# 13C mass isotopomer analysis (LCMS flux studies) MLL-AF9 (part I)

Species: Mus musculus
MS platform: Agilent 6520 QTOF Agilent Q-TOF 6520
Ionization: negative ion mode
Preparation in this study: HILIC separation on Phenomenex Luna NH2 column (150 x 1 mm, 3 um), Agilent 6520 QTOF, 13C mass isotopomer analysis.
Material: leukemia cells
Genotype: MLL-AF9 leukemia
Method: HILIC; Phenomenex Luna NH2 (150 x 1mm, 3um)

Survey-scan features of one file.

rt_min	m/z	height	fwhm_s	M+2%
0.14	466.124	1.5e3	9	-
0.16	674.487	1.4e3	5	-
0.18	331.096	1.5e3	7	-
0.21	285.096	2.4e3	8	-
0.34	516.149	1.3e3	5	-
0.36	198.952	1.3e3	6	-
0.38	674.504	1.6e3	13	-
0.39	745.551	1.6e3	60	-
0.41	981.014	1.3e3	8	-
0.43	516.157	1.2e3	7	-
0.53	345.089	2.3e3	14	-
0.53	676.512	1.5e3	11	-
0.53	679.524	1.4e3	8	-
0.54	274.049	1.6e3	14	-
0.54	600.233	1.3e3	85	-
0.56	330.079	1.4e3	46	-
0.58	466.151	1.6e3	17	-
0.59	326.035	2.0e3	87	-
0.59	674.496	1.7e3	16	-
0.61	860.639	2.0e3	77	-
0.61	517.149	1.6e3	36	-
0.61	516.151	1.2e3	13	-
0.66	830.616	1.7e3	67	-
0.68	289.058	2.5e3	74	-
0.71	580.084	1.3e3	8	-
0.73	443.235	2.1e3	11	-
0.74	259.921	1.5e3	22	-
0.74	311.168	1.3e3	69	-
0.76	283.265	2.3e3	6	-
0.78	837.626	2.7e3	50	-
0.78	347.093	1.3e3	12	-
0.79	783.568	1.3e3	10	-
0.79	271.152	1.3e3	46	-
0.81	657.536	2.2e3	37	-
0.83	809.592	1.5e3	14	-
0.83	260.917	1.3e3	36	-
0.84	198.953	1.4e3	58	-
0.86	673.484	3.2e3	49	-
0.86	516.152	1.4e3	45	-
0.88	822.628	1.5e3	12	-
